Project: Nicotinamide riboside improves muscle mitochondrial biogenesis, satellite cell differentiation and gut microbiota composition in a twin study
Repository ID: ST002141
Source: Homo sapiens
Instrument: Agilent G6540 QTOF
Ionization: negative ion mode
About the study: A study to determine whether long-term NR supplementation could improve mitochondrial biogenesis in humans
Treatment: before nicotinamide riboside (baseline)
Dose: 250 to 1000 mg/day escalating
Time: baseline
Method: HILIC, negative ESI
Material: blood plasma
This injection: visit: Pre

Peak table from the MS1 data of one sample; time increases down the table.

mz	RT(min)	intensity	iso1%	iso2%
389.001	5.15	8.3e2	-	-
677.002	5.15	8.2e2	-	-
469.000	5.17	1.1e3	-	-
430.987	5.17	8.9e2	-	-
228.993	5.17	8.5e2	-	-
494.977	5.17	8.4e2	-	-
298.995	5.17	8.1e2	-	-
637.003	5.17	8.0e2	-	-
366.997	5.18	8.4e2	-	-
460.995	5.18	8.0e2	-	-
180.988	5.19	1.2e3	-	-
354.991	5.19	1.0e3	-	-
532.997	5.19	9.1e2	-	-
549.001	5.19	8.2e2	-	-
392.983	5.19	8.1e2	-	-
633.003	5.19	8.0e2	-	-
422.999	5.20	9.7e2	-	-
526.984	5.20	8.7e2	-	-
569.006	5.20	8.4e2	-	-
579.004	5.20	8.3e2	-	-
749.001	5.20	8.2e2	-	-
278.990	5.20	7.9e2	-	-
531.002	5.21	8.9e2	-	-
130.993	5.22	1.2e3	-	-
382.995	5.22	1.0e3	-	-
118.993	5.22	1.0e3	-	-
604.999	5.22	9.2e2	-	-
560.996	5.22	9.1e2	-	-
652.995	5.22	8.6e2	-	-
473.000	5.23	1.1e3	-	-
306.997	5.23	9.3e2	-	-
685.006	5.23	9.2e2	-	-
665.003	5.23	8.6e2	-	-
674.998	5.23	8.6e2	-	-
212.996	5.23	8.3e2	-	-
751.013	5.23	8.0e2	-	-
707.007	5.23	8.0e2	-	-
418.994	5.24	1.2e3	-	-
291.001	5.24	1.1e3	-	-
482.997	5.24	1.0e3	-	-
